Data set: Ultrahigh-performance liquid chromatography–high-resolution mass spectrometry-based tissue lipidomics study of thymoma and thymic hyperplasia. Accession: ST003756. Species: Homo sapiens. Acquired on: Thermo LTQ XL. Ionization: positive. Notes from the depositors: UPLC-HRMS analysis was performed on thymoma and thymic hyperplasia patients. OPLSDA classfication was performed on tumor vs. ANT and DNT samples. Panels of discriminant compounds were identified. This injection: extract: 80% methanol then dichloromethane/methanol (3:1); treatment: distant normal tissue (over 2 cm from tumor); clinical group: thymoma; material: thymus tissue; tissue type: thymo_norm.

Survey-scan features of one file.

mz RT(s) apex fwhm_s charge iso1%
384.337 6 1.1e4 10 - -
132.102 10 8.8e4 5 - -
121.122 14 9.4e4 9 - -
767.687 26 4.6e4 4 1 41
189.102 26 4.1e4 26 - -
958.922 26 2.2e4 4 - -
382.332 26 2.2e4 6 - -
958.725 26 1.9e4 4 - -
1197.898 26 1.7e4 4 2 141
412.378 26 1.7e4 5 - -
675.676 26 1.4e4 4 - -
356.352 26 1.1e4 6 - -
336.326 26 9.9e3 5 - -
769.396 27 7.4e4 4 2 66
725.401 27 6.3e4 3 - -
789.669 27 3.5e4 3 - -
917.448 27 2.9e4 7 2 75
575.842 27 1.3e4 5 - -
422.302 28 9.6e4 10 1 16
729.413 28 6.4e4 6 1 24
771.870 28 2.9e4 5 - -
663.884 28 1.5e4 4 - -
104.102 29 8.3e4 10 - -
189.123 29 2.5e4 6 - -
432.278 29 2.3e4 5 - -
258.110 29 1.5e4 6 - -
249.156 30 1.1e5 3 - -
246.170 30 9.1e4 6 - -
358.201 30 6.7e4 6 1 25
160.133 30 6.5e4 6 - -
344.227 30 5.4e4 7 - -
229.155 30 5.0e4 7 - -
241.155 30 4.4e4 6 - -
120.102 30 3.4e4 7 - -
388.253 30 3.4e4 8 - -
140.903 30 3.3e4 4 - -
437.234 30 3.0e4 4 - -
130.097 30 2.7e4 5 - -
349.187 30 2.3e4 4 - -
338.328 30 2.2e4 8 - -
476.305 30 2.1e4 6 - -
207.149 30 1.9e4 8 - -
349.183 30 9.7e4 4 - -
261.131 30 8.7e4 4 - -
121.974 30 7.8e4 5 - -
243.184 30 7.3e4 4 - -
148.935 30 6.5e4 5 - -
393.208 30 5.7e4 4 - -
138.906 30 5.4e4 4 - -
204.129 30 5.1e4 4 - -
200.108 30 4.6e4 5 - -
222.868 30 4.1e4 4 - -
300.202 30 3.3e4 7 - -
217.104 30 3.3e4 6 - -
154.072 30 3.2e4 9 - -
206.894 30 2.4e4 5 - -
227.945 30 2.3e4 4 - -
334.111 30 2.1e4 6 - -
204.131 30 2.1e4 5 - -
256.176 30 1.9e4 4 - -
216.923 31 1.1e5 4 - -
409.182 31 1.1e5 7 1 17
453.208 31 8.7e4 7 - -
204.127 31 8.0e4 8 - -
226.952 31 6.5e4 5 - -
154.059 31 6.1e4 5 - -
169.058 31 5.0e4 8 - -
226.105 31 4.5e4 4 - -
306.264 31 3.8e4 6 - -
497.234 31 3.6e4 7 - -
210.051 31 3.3e4 4 - -
154.880 31 3.3e4 4 - -
234.894 31 2.9e4 5 - -
329.218 31 2.7e4 6 - -
196.984 31 2.7e4 5 - -
123.971 31 2.6e4 4 - -
238.842 31 2.3e4 4 - -
338.333 31 1.9e4 9 - -
541.259 31 1.8e4 6 - -
180.883 31 1.7e4 4 - -
241.579 31 1.7e4 4 - -
585.286 31 1.4e4 3 - -
240.840 31 1.4e4 4 - -
207.051 31 1.3e4 6 - -
204.114 31 1.3e4 6 - -
110.027 31 1.3e4 4 - -
277.105 32 9.7e4 6 - -
176.066 32 9.2e4 4 - -
163.978 32 9.0e4 7 - -
200.068 32 8.4e4 3 - -
192.024 32 6.4e4 6 - -
191.040 32 6.2e4 7 - -
224.105 32 5.5e4 3 - -
207.014 32 5.4e4 6 - -
258.900 32 5.2e4 7 - -
248.871 32 5.0e4 7 - -
194.115 32 4.8e4 4 - -
172.133 32 4.8e4 7 - -
182.058 32 4.7e4 3 - -
526.238 32 4.5e4 3 - -
284.220 32 4.4e4 4 - -
197.101 32 4.3e4 3 - -
118.088 32 4.2e4 11 - -
164.029 32 3.6e4 4 - -
134.018 32 3.4e4 6 - -
409.188 32 3.1e4 9 - -
429.471 32 2.8e4 5 - -
201.934 32 2.7e4 4 - -
181.010 32 2.6e4 5 - -
186.149 32 2.6e4 6 - -
966.305 32 2.4e4 5 - -
233.079 32 2.3e4 7 - -
243.918 32 2.2e4 4 - -
618.436 32 1.9e4 5 - -
226.024 32 1.9e4 5 - -
162.050 32 1.8e4 3 - -
236.162 32 1.8e4 4 - -
326.887 32 1.7e4 4 - -
180.003 32 1.4e4 8 - -
129.066 32 1.3e4 6 - -
339.336 32 1.1e4 5 - -
114.892 33 1.0e5 7 - -
189.160 33 1.0e5 4 - -
205.097 33 9.3e4 9 - -
542.213 33 7.0e4 3 - -
130.086 33 4.7e4 6 - -
312.252 33 4.6e4 4 - -
105.042 33 3.9e4 9 - -
170.033 33 3.7e4 5 - -
210.089 33 3.0e4 5 - -
250.869 33 2.7e4 4 - -
453.215 33 2.5e4 4 - -
273.137 33 2.4e4 4 - -
208.131 33 2.4e4 4 - -
181.097 33 2.3e4 8 - -
313.167 33 2.3e4 5 - -
350.208 33 2.2e4 6 - -
253.948 33 1.9e4 5 - -
310.913 33 1.8e4 3 - -
160.035 33 1.8e4 4 - -
183.084 33 1.6e4 8 - -
283.839 33 1.3e4 4 - -
133.060 34 1.0e5 13 - -
150.977 34 4.9e4 8 - -
252.136 34 4.3e4 4 - -
207.998 34 3.4e4 7 - -
502.241 34 3.3e4 7 - -
124.922 34 3.0e4 6 - -
570.244 34 2.8e4 4 - -
108.948 34 2.4e4 5 - -
192.039 34 2.2e4 6 - -
328.224 34 1.9e4 3 - -
176.103 34 1.6e4 13 - -
200.105 34 1.4e4 10 - -
189.134 34 1.3e4 10 - -
280.167 35 3.3e4 3 - -
490.289 35 3.2e4 8 - -
120.080 35 2.3e4 11 - -
213.075 35 2.3e4 10 - -
823.364 35 2.2e4 7 - -
191.077 35 1.6e4 9 - -
274.872 35 1.4e4 7 - -
312.230 36 6.2e4 6 - -
425.151 36 5.5e4 5 - -
200.113 36 4.6e4 7 - -
273.494 36 4.4e4 11 - -
428.333 36 2.8e4 7 - -
726.453 36 2.8e4 6 - -
530.272 36 2.7e4 7 - -
334.295 36 2.4e4 8 - -
166.083 36 2.0e4 7 - -
198.160 36 2.0e4 14 - -
161.129 36 1.6e4 5 - -
198.241 37 9.3e4 15 - -
274.251 37 7.5e4 10 - -
742.427 37 7.4e4 6 - -
444.307 37 5.4e4 6 - -
406.352 37 5.4e4 6 - -
274.208 37 5.0e4 7 - -
754.484 37 4.8e4 6 1 54
130.050 37 4.6e4 14 - -
274.341 37 4.4e4 8 - -
401.285 37 3.7e4 4 - -
260.259 37 3.3e4 5 - -
274.336 37 3.2e4 6 - -
818.408 37 3.1e4 6 - -
274.195 37 2.9e4 9 - -
228.196 37 2.8e4 7 - -
363.335 37 2.2e4 4 - -
456.174 37 2.2e4 5 - -
198.322 37 1.9e4 18 - -
352.224 37 1.8e4 5 - -
618.325 37 1.6e4 4 - -
274.779 37 1.3e4 4 - -
660.445 37 1.1e5 6 1 35
283.742 37 1.0e5 17 - -
710.469 37 1.0e5 8 1 42
200.109 37 6.2e4 12 - -
387.186 37 4.9e4 7 - -
616.419 37 3.4e4 7 - -
405.217 37 3.4e4 8 - -
172.133 37 2.6e4 6 - -
275.598 37 2.0e4 8 - -
272.961 37 1.7e4 7 - -
792.953 37 1.5e4 14 - -
113.293 37 1.3e4 6 - -
461.271 38 4.9e4 11 - -
230.175 38 4.3e4 8 - -
244.264 38 4.1e4 9 - -
429.487 38 3.5e4 5 - -
800.426 38 3.3e4 15 - -
754.497 38 3.3e4 5 - -
427.147 38 3.1e4 6 - -
498.260 38 3.0e4 13 - -
732.502 38 2.9e4 5 - -
275.294 38 2.7e4 7 - -
645.456 38 2.7e4 6 - -
174.160 38 2.5e4 9 - -
291.243 38 2.3e4 4 - -
315.543 38 2.0e4 5 - -
256.255 38 1.9e4 11 - -
661.459 38 1.8e4 7 - -
274.866 38 1.8e4 8 - -
274.793 38 1.8e4 5 - -
274.766 38 1.5e4 7 - -
966.341 39 2.8e4 4 - -
264.067 39 2.8e4 21 - -
314.269 39 2.7e4 8 - -
546.304 39 2.3e4 7 - -
726.431 39 1.7e4 5 - -
242.243 39 1.4e4 12 - -
274.776 39 1.2e4 6 - -
274.300 40 9.5e4 4 1 17
274.299 40 8.6e4 6 1 19
274.314 40 6.8e4 8 - -
274.311 40 6.7e4 7 - -
275.263 40 3.6e4 8 - -
149.064 40 2.5e4 14 - -
540.305 40 1.9e4 6 - -
274.249 41 1.0e5 7 - -
644.451 41 9.0e4 6 - -
273.263 41 3.4e4 3 - -
345.203 41 3.0e4 5 - -
750.434 41 2.6e4 8 - -
200.238 41 2.6e4 5 - -
434.250 41 2.2e4 8 - -
397.269 41 2.2e4 8 - -
213.148 41 2.0e4 4 - -
526.289 42 8.6e4 14 1 39
256.264 42 6.9e4 7 - -
324.274 42 4.0e4 8 - -
412.338 42 2.7e4 4 - -
332.199 42 2.7e4 4 - -
278.247 43 7.6e4 9 - -
294.243 43 6.3e4 7 - -
301.178 43 5.7e4 5 - -
748.419 43 3.1e4 7 - -
370.295 43 2.6e4 7 - -
716.508 43 2.3e4 4 - -
341.243 43 1.1e4 4 - -
641.364 43 5.1e4 5 1 39
569.523 43 3.1e4 6 - -
263.222 43 3.0e4 6 - -
397.200 43 2.6e4 5 - -
963.563 43 1.8e4 6 - -
308.199 43 1.4e4 4 - -
414.227 43 1.3e4 4 - -
125.986 43 1.3e4 24 - -
597.338 44 1.1e5 6 1 26
493.311 44 4.3e4 6 - -
274.310 44 2.0e4 5 - -
720.385 44 1.6e4 5 - -
440.356 44 9.9e3 7 - -
372.311 45 8.3e4 5 1 20
620.435 45 8.1e4 7 1 29
449.286 45 7.2e4 6 1 23
258.280 45 7.2e4 4 - -
314.342 45 4.6e4 6 - -
875.511 45 4.1e4 5 1 36
317.115 45 3.4e4 5 - -
664.461 45 3.3e4 6 1 38
480.334 45 3.2e4 7 2 60
638.328 45 2.9e4 8 - -
942.632 45 2.8e4 5 1 41
919.537 45 2.6e4 5 - -
297.290 45 2.6e4 7 - -
425.143 45 1.8e4 6 - -
286.274 45 1.7e4 8 - -
321.259 45 1.7e4 11 - -
390.337 45 1.5e4 4 - -
986.659 45 1.4e4 4 - -
445.344 45 1.4e4 7 - -
316.321 46 9.5e4 6 1 10
831.484 46 5.0e4 5 1 55
898.607 46 5.0e4 7 1 61
274.286 46 5.0e4 4 - -
270.243 46 2.2e4 10 - -
502.348 46 2.0e4 4 2 58
655.380 47 1.1e5 5 1 34
854.582 47 1.0e5 6 1 39
787.459 47 7.8e4 6 1 40
407.337 47 5.9e4 6 1 21
368.425 47 5.3e4 5 - -
472.362 47 4.4e4 7 1 31
458.320 47 3.4e4 7 2 34
898.623 47 3.1e4 8 - -
506.252 47 2.7e4 6 1 31
332.331 47 2.1e4 8 - -
396.331 47 1.6e4 7 - -
369.347 47 1.0e4 10 - -
189.135 47 9.9e3 9 - -
354.337 48 9.9e4 5 1 13
428.336 48 8.1e4 7 1 16
416.336 48 4.1e4 6 - -
361.234 48 4.1e4 6 1 24
448.340 48 3.9e4 5 - -
352.306 48 2.7e4 6 - -
364.261 48 2.7e4 11 - -
383.278 48 2.5e4 4 - -
392.315 48 2.5e4 5 - -
398.362 48 2.2e4 5 - -
276.232 48 1.9e4 6 - -
404.214 48 1.8e4 7 - -
520.268 48 1.6e4 5 - -
422.326 48 1.0e4 7 - -
611.354 49 1.1e5 5 1 30
567.328 49 1.0e5 4 1 19
384.311 49 9.2e4 6 1 20
288.200 49 7.8e4 5 1 11
308.295 49 5.2e4 6 1 18
409.353 49 4.7e4 4 - -
442.352 49 3.3e4 6 - -
362.245 49 2.6e4 6 - -
291.253 49 2.5e4 5 - -
400.296 49 2.5e4 5 - -
200.112 49 2.3e4 8 - -
530.287 49 2.1e4 6 - -
534.283 49 2.1e4 5 - -
486.341 49 2.0e4 6 - -
329.209 49 1.9e4 5 - -
284.295 49 1.9e4 6 - -
494.323 49 1.8e4 4 - -
788.474 49 1.6e4 7 - -
284.331 49 1.5e4 5 - -
366.336 49 1.5e4 5 - -
462.413 49 1.3e4 5 - -
523.301 50 6.1e4 5 1 20
264.254 50 4.5e4 5 - -
198.236 50 3.5e4 7 - -
442.315 50 2.4e4 4 - -
371.363 50 1.9e4 11 - -
528.308 50 1.8e4 6 - -
398.231 50 1.7e4 4 - -
247.227 50 1.4e4 5 - -
597.556 50 1.3e4 8 - -
113.084 50 1.0e4 16 - -
324.290 51 9.9e4 6 1 17
444.404 51 8.0e4 5 1 33
398.326 51 6.5e4 8 1 26
478.292 51 3.0e4 6 1 28
479.275 51 2.9e4 5 - -
356.361 51 2.3e4 7 - -
450.357 51 2.0e4 9 - -
103.131 51 2.0e4 12 - -
688.518 51 1.8e4 5 - -
401.388 51 1.5e4 5 - -
570.353 51 1.1e4 6 - -
398.289 51 1.1e4 5 - -
648.466 51 1.1e4 4 - -
414.321 52 1.0e5 5 1 16
113.090 52 6.2e4 17 - -
546.354 52 4.4e4 6 - -
370.295 52 3.7e4 5 - -
644.492 52 3.5e4 5 - -
366.321 52 3.1e4 5 - -
495.425 52 2.8e4 9 1 33
410.347 52 1.9e4 5 - -
732.547 52 1.4e4 5 - -
966.380 52 1.1e4 17 - -
322.295 52 6.4e4 5 1 14
556.441 52 6.0e4 5 1 25
502.315 52 5.7e4 6 1 24
342.337 52 5.5e4 5 1 20
600.466 52 3.7e4 6 1 34
523.244 52 3.5e4 5 - -
576.331 52 2.4e4 7 - -
530.347 52 2.0e4 5 - -
692.414 52 1.2e4 5 - -
384.336 52 1.2e4 8 - -
512.415 53 8.4e4 5 1 23
286.311 53 5.6e4 8 1 13
658.509 53 3.7e4 5 1 29
368.352 53 3.5e4 6 - -
674.462 53 3.1e4 6 1 32
252.233 53 3.0e4 6 - -
526.409 53 2.8e4 5 - -
702.534 53 1.9e4 5 1 44
305.269 53 1.6e4 4 - -
524.297 53 1.5e4 6 - -
261.243 53 1.2e4 5 - -
